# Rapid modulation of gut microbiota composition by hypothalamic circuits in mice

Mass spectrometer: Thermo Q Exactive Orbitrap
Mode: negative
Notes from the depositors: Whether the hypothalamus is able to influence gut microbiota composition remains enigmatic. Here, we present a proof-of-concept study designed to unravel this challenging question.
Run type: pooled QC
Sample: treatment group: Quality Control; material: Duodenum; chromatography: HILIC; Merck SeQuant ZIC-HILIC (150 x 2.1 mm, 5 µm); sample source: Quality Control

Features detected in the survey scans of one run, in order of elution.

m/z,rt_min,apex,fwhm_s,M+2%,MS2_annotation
747.567,8.79,4.0e6,13,-,
202.998,8.79,3.6e6,10,-,
230.017,8.79,3.4e6,10,-,
201.125,8.79,1.8e6,13,-,
437.218,8.79,8.6e5,16,27,
330.204,8.79,8.0e5,13,-,
197.809,8.84,5.8e6,29,48,
175.026,8.84,5.7e6,26,1,C6H7O6-
195.812,8.84,4.8e6,16,-,
255.822,8.84,2.7e6,23,-,
128.037,8.84,2.5e6,36,-,
226.997,8.84,2.5e6,20,-,
737.539,8.84,1.2e6,13,34,
134.019,8.84,9.0e5,36,-,
139.052,8.84,7.6e5,16,-,
130.958,8.84,7.4e5,16,-,
80.975,8.89,2.3e7,16,38,
217.049,8.89,2.1e7,13,-,
256.059,8.89,1.5e7,10,30,
219.046,8.89,6.9e6,13,-,
158.848,8.89,1.8e6,19,-,
235.109,8.89,1.5e6,10,-,
357.089,8.89,1.3e6,16,-,
181.073,8.89,8.9e5,16,-,
161.844,8.89,7.6e5,16,-,
221.903,8.89,6.7e5,16,-,
163.841,8.89,6.5e5,23,-,
554.303,8.95,2.1e6,10,26,
93.009,8.95,1.3e6,13,-,
208.935,8.95,1.2e6,13,-,
564.331,8.95,1.0e6,16,-,
89.970,8.95,8.2e5,13,-,
450.212,8.95,7.1e5,16,-,
296.617,9.00,1.7e7,13,-,
594.241,9.00,5.3e6,13,-,
558.334,9.00,2.9e6,10,-,
218.966,9.00,2.2e6,19,-,
142.974,9.00,1.2e6,10,-,
297.615,9.00,1.1e6,13,-,
140.977,9.00,1.1e6,13,-,
87.973,9.00,1.1e6,13,-,
195.977,9.00,9.0e5,10,-,
193.980,9.00,6.9e5,10,-,
80.975,9.06,3.3e7,13,40,
530.301,9.06,4.8e6,10,33,
568.363,9.06,1.4e6,13,-,LPC 18:0; C26H54NO7P [M+HCOO]-
556.318,9.06,6.8e5,13,-,
540.330,9.11,1.6e7,13,-,LPC 16:0; C24H50NO7P [M+HCOO]-
231.135,9.11,1.7e6,10,-,
217.049,9.16,6.1e6,13,-,
219.046,9.16,1.8e6,13,-,
154.059,9.16,1.2e6,10,-,
148.045,9.16,1.2e6,10,-,
244.067,9.16,1.0e6,19,-,
265.119,9.22,7.0e5,13,-,
215.034,9.27,7.0e7,16,32,
225.062,9.27,2.6e7,10,1,
179.057,9.27,1.5e7,10,-,
242.052,9.27,7.2e6,16,-,
89.025,9.27,5.4e6,19,6,
161.047,9.27,1.4e6,10,-,
119.036,9.27,1.2e6,16,-,
143.036,9.27,9.0e5,13,-,
101.025,9.27,7.2e5,16,-,
257.819,9.32,3.3e6,26,-,
128.037,9.32,2.6e6,16,-,
259.816,9.32,1.1e6,22,-,
113.026,9.32,8.5e5,13,-,
160.843,9.38,2.9e7,26,94,
164.837,9.38,8.7e6,26,10,
158.848,9.38,1.8e6,26,-,
259.130,9.38,1.1e6,13,-,
132.869,9.38,1.1e6,109,-,
316.188,9.38,6.6e5,13,-,
187.862,9.43,8.5e6,22,62,
245.043,9.43,3.3e6,13,30,
187.110,9.43,1.5e6,16,-,
191.856,9.43,7.3e5,22,-,
255.822,9.49,3.6e6,22,-,
221.094,9.49,9.5e5,13,-,
373.209,9.49,8.2e5,13,-,
272.062,9.49,7.7e5,16,-,
91.004,9.54,1.9e8,35,-,
80.975,9.54,6.3e6,13,-,
128.037,9.54,4.0e6,13,-,
117.021,9.54,2.4e6,19,-,
61.988,9.59,1.1e7,16,-,
133.016,9.64,4.1e7,74,1,
208.935,9.64,3.0e6,16,-,
235.954,9.64,1.6e6,13,-,
115.005,9.64,1.3e6,77,-,
210.932,9.64,1.2e6,13,-,
140.987,9.64,1.1e6,51,-,
172.959,9.64,9.8e5,13,-,
248.922,9.64,7.1e5,23,-,
254.015,9.64,6.9e5,26,-,
111.021,9.64,6.5e5,93,-,
305.018,9.70,1.3e6,13,-,
343.199,9.70,9.8e5,13,-,
116.073,9.70,8.8e5,16,-,
130.089,9.70,8.6e5,23,-,
122.087,9.70,6.5e5,13,-,
217.120,9.75,2.0e6,16,-,
244.130,9.75,7.1e5,13,-,
258.146,9.75,6.7e5,13,-,
251.104,9.81,1.0e6,10,-,
225.062,9.86,3.2e7,13,2,
215.034,9.86,2.3e7,13,31,
179.057,9.86,1.9e7,13,1,
242.052,9.86,1.2e7,13,2,
61.988,9.86,1.0e7,35,-,
89.025,9.86,6.0e6,35,-,
124.009,9.86,5.6e6,13,-,
161.047,9.86,2.0e6,16,4,
93.009,9.86,1.7e6,16,-,
119.036,9.86,1.6e6,13,-,
113.026,9.86,1.3e6,16,-,
143.036,9.86,1.1e6,16,-,
180.068,9.92,9.3e6,13,-,
190.095,9.92,4.3e6,10,-,
322.141,9.92,9.1e5,10,-,
288.156,9.92,6.8e5,16,-,
162.078,10.07,5.8e6,13,-,
160.843,10.07,1.2e6,25,-,
174.042,10.07,8.9e5,16,-,
245.984,10.13,2.0e6,25,-,
134.019,10.13,1.8e6,48,-,
162.840,10.13,1.2e6,25,-,
187.862,10.13,1.1e6,25,-,
140.987,10.13,1.0e6,13,-,
231.932,10.23,1.5e7,67,-,
182.998,10.23,5.3e6,13,5,
101.025,10.23,4.4e6,16,-,
187.943,10.23,1.4e6,67,-,
232.931,10.23,1.4e6,64,-,
229.938,10.23,7.4e5,67,13,
61.988,10.29,7.8e6,22,-,
152.997,10.29,1.5e6,13,-,
248.922,10.29,1.0e6,41,-,
337.044,10.29,9.1e5,13,-,C10H14N2O9P-
287.052,10.29,6.3e5,13,-,
91.001,10.34,1.4e6,35,-,
208.935,10.34,9.9e5,38,-,
254.982,10.39,1.9e6,16,5,
185.023,10.39,1.2e6,10,-,
128.037,10.45,6.6e6,41,-,
80.975,10.45,1.5e6,16,-,
309.058,10.45,7.1e5,10,-,
366.080,10.50,2.6e6,13,-,
120.014,10.50,1.3e6,16,-,
124.021,10.50,6.2e5,16,-,
206.104,10.55,1.7e6,13,-,
217.120,10.60,7.6e5,13,-,
91.004,10.66,2.2e8,32,1,
128.037,10.66,5.9e6,19,-,
61.988,10.71,7.5e6,13,-,
170.998,10.71,4.8e6,13,-,
235.954,10.71,1.9e6,32,-,
152.987,10.71,1.1e6,13,-,
146.967,10.71,1.0e6,32,-,
80.966,10.71,8.4e5,9,-,
296.882,10.87,2.4e6,10,-,
128.961,10.92,6.9e7,13,7,
207.969,10.92,9.8e6,10,-,
212.922,10.92,2.7e6,10,-,
291.930,10.92,1.5e6,10,-,
124.009,10.98,1.4e8,13,1,
125.008,10.98,9.8e5,13,-,
128.037,11.03,3.7e6,13,-,
466.123,11.03,1.6e6,10,-,
387.115,11.08,3.4e6,13,3,
404.105,11.08,2.1e6,10,-,
61.988,11.14,5.3e6,10,-,
231.932,11.14,3.4e6,16,-,
146.967,11.14,1.2e6,13,-,
126.937,11.14,8.6e5,16,-,
460.167,11.14,8.0e5,10,-,
218.964,11.14,6.6e5,13,-,C3H7O7S2-
118.052,11.19,3.8e7,13,1,
123.063,11.19,3.1e7,13,-,
122.059,11.19,1.1e6,13,-,
191.050,11.19,7.8e5,10,-,
130.063,11.30,5.2e7,13,-,
245.043,11.30,6.2e6,9,-,
261.131,11.30,3.1e6,13,-,
176.069,11.30,1.3e6,13,-,
198.050,11.30,1.2e6,13,-,
61.988,11.45,4.0e6,22,-,
146.967,11.45,2.4e6,10,-,
108.014,11.45,1.5e6,16,-,
159.079,11.45,1.2e6,13,-,
146.047,11.51,6.0e7,10,1,
152.061,11.51,1.1e7,10,-,
92.008,11.51,4.8e6,32,-,
245.984,11.51,1.4e6,16,-,
214.034,11.51,1.0e6,10,-,
133.016,11.56,2.8e7,16,1,
115.005,11.56,6.2e5,16,-,
306.077,11.62,2.5e7,13,4,
128.037,11.62,7.4e6,22,-,
